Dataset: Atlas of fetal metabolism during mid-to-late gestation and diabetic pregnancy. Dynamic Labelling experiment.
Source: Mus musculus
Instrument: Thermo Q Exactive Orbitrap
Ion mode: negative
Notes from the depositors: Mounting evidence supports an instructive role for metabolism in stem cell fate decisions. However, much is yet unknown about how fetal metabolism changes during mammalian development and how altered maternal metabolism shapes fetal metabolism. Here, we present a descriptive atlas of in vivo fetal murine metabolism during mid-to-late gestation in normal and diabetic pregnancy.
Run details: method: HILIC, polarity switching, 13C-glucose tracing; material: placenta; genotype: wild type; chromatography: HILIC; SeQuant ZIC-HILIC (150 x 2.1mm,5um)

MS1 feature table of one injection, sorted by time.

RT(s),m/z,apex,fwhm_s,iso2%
571,143.0447,2.6e4,19,-
571,126.4975,2.5e4,16,-
571,270.0282,2.5e4,19,-
571,717.0742,2.5e4,13,-
571,309.9922,2.3e4,39,-
571,663.9007,1.9e4,13,-
571,667.9017,1.9e4,13,-
574,587.0277,1.9e5,20,21
574,504.0824,1.6e5,20,-
574,289.1146,1.4e5,20,-
574,282.0194,1.2e5,23,-
574,549.9508,1.1e5,20,-
574,685.0043,1.1e5,23,-
574,79.9556,7.0e4,26,-
574,178.8830,6.6e4,29,-
574,426.0629,6.3e4,16,-
574,274.8715,5.8e4,37,-
574,106.9794,5.6e4,23,-
574,593.0478,5.4e4,16,-
574,262.9930,5.2e4,19,-
574,590.0375,4.7e4,16,-
574,360.9695,4.7e4,19,-
574,182.9956,4.4e4,23,-
574,323.0273,4.2e4,20,-
574,643.0225,4.1e4,16,-
574,609.0090,3.9e4,16,-
574,526.0640,3.6e4,13,-
574,591.0411,3.6e4,13,-
574,565.0826,3.5e4,13,-
574,453.0191,3.4e4,13,-
574,271.1041,3.4e4,13,-
574,691.0247,2.9e4,13,-
574,669.9087,2.8e4,16,-
574,688.0141,2.6e4,16,-
574,217.9730,2.5e4,19,-
574,238.0062,2.3e4,23,-
574,567.1521,2.1e4,16,-
574,868.2919,2.1e4,27,-
574,401.0317,2.0e4,16,-
574,133.9903,1.6e4,16,-
574,103.9975,1.5e4,51,-
577,296.0072,1.3e5,43,-
577,480.9706,6.0e4,20,-
577,706.9857,4.7e4,16,-
577,772.2168,4.2e4,16,-
577,669.0199,4.0e4,16,-
577,398.9542,3.4e4,26,-
577,329.0199,2.9e4,13,-
577,522.9519,2.3e4,13,-
577,767.2439,2.3e4,27,-
577,278.9198,2.1e4,84,-
577,315.9836,2.0e4,13,-
577,199.1327,1.6e4,29,-
581,536.0670,1.5e5,17,-
581,230.9958,1.4e5,29,-
581,316.9799,6.0e4,33,-
581,482.0084,5.5e4,13,-
581,308.9774,5.3e4,16,-
581,424.9758,4.5e4,16,-
581,211.0001,3.9e4,16,-
581,460.0263,2.9e4,13,-
581,313.0338,2.2e4,30,-
581,365.0594,1.9e4,13,-
581,356.8969,1.7e4,41,-
584,132.0288,2.0e5,20,-
584,356.9982,1.7e5,17,-
584,312.8902,1.3e5,31,-
584,175.0347,1.0e5,17,-
584,384.0314,8.5e4,20,-
584,416.9646,7.9e4,17,-
584,402.0793,7.5e4,20,-
584,271.9992,7.4e4,20,-
584,338.8859,4.9e4,64,-
584,260.9093,4.7e4,71,-
584,330.9007,4.1e4,31,-
584,440.0266,4.0e4,13,-
584,364.0809,3.9e4,23,-
584,235.9122,3.1e4,34,-
584,387.1067,2.9e4,17,-
584,318.9994,2.9e4,13,-
584,176.0382,2.8e4,13,-
584,600.1270,2.6e4,14,-
584,363.0186,2.5e4,14,-
584,203.0136,2.4e4,14,-
584,476.9569,2.0e4,14,-
584,360.0083,2.0e4,14,-
584,313.8898,1.8e4,20,-
584,492.9530,1.7e4,13,-
587,317.0980,1.9e5,17,-
587,447.0612,1.9e5,17,-
587,252.9234,1.6e5,34,-
587,378.9800,1.4e5,20,-
587,282.0281,9.9e4,27,-
587,519.0503,9.0e4,14,25
587,198.9999,8.5e4,20,-
587,414.9758,8.3e4,20,-
587,294.8795,4.8e4,31,-
587,523.0545,4.5e4,14,-
587,304.0600,3.9e4,20,-
587,300.9778,3.9e4,17,-
587,260.8915,3.4e4,51,-
587,685.1083,3.4e4,14,-
587,545.0375,3.0e4,14,-
587,525.0705,2.8e4,14,-
587,522.0600,2.6e4,14,-
587,567.0196,2.6e4,14,-
587,318.9883,2.6e4,34,-
587,358.9465,2.5e4,14,-
587,381.9903,2.3e4,14,-
587,470.1086,2.2e4,14,-
587,440.9719,2.2e4,14,-
587,372.8565,2.2e4,20,-
587,140.9850,2.1e4,34,-
587,362.9949,2.1e4,14,-
587,253.9229,1.9e4,24,-
587,390.8673,1.9e4,17,-
587,498.9387,1.8e4,14,-
587,311.1679,1.4e4,68,-
591,340.9391,1.5e5,20,-
591,244.9515,1.2e5,20,-
591,265.9723,1.0e5,17,-
591,246.0611,9.5e4,17,-
591,166.9737,7.8e4,20,-
591,445.0140,7.4e4,17,-
591,469.0428,6.2e4,17,-
591,158.0808,5.0e4,17,-
591,160.9607,4.2e4,17,-
591,138.9787,3.9e4,17,-
591,316.0333,3.2e4,21,-
591,212.9536,3.2e4,17,-
591,247.9616,3.2e4,20,-
591,448.0242,3.1e4,14,-
591,343.0188,3.0e4,14,-
591,385.0002,2.9e4,14,-
591,418.9164,2.7e4,17,-
591,322.9286,2.2e4,14,-
591,332.1091,1.9e4,14,-
591,300.9018,1.6e4,38,-
591,382.9999,1.3e4,18,-
591,94.9823,1.3e4,17,-
594,209.0291,1.5e5,31,-
594,168.9799,8.1e4,28,-
594,349.0529,5.6e4,27,-
594,263.0408,5.4e4,28,-
594,370.9774,4.7e4,21,-
594,343.9494,4.6e4,20,-
594,118.9972,3.5e4,41,-
594,294.0279,2.3e4,17,-
594,259.0113,2.3e4,34,-
594,373.9875,2.2e4,14,-
594,361.0177,1.9e4,18,-
594,468.9576,1.3e4,24,-
598,139.0056,1.6e5,78,-
598,742.0662,1.5e5,18,-
598,366.9354,1.4e5,21,-
598,288.9585,1.3e5,21,-
598,201.1345,1.2e5,18,-
598,229.9509,1.1e5,21,-
598,274.1402,8.2e4,14,-
598,392.0759,4.6e4,17,-
598,318.0933,4.6e4,18,-
598,291.9687,4.5e4,17,-
598,200.9851,4.2e4,21,-
598,286.0123,4.2e4,68,-
598,103.0023,4.1e4,38,-
598,304.9182,3.9e4,17,-
598,369.9456,3.8e4,17,-
598,925.2415,3.6e4,24,-
598,287.9622,3.6e4,17,-
598,365.9390,3.4e4,14,-
598,306.9073,3.3e4,17,-
598,444.9130,3.3e4,14,-
598,309.5055,2.4e4,14,-
598,297.0696,2.3e4,14,-
598,295.9655,2.2e4,31,-
598,132.9221,1.9e4,61,-
598,285.0230,1.7e4,18,-
598,357.1058,1.5e4,17,-
598,184.9916,1.5e4,17,-
601,206.9665,1.6e5,21,-
601,402.0095,1.3e5,21,-
601,298.0228,7.2e4,34,-
601,390.9800,6.7e4,48,-
601,261.0722,6.3e4,17,-
601,226.0381,5.5e4,31,-
601,158.9427,5.0e4,48,-
601,304.9435,4.9e4,21,-
601,326.9255,4.0e4,21,-
601,337.0432,3.6e4,14,-
601,849.2470,3.1e4,21,-
601,208.9334,3.0e4,21,-
601,254.0332,2.5e4,31,-
601,543.1055,2.0e4,14,-
601,298.8763,2.0e4,38,-
601,195.0069,1.8e4,14,-
601,215.0548,1.8e4,51,-
601,331.0706,1.7e4,51,-
601,149.9851,1.6e4,21,-
601,218.9097,1.4e4,28,-
601,259.9129,1.2e4,17,-
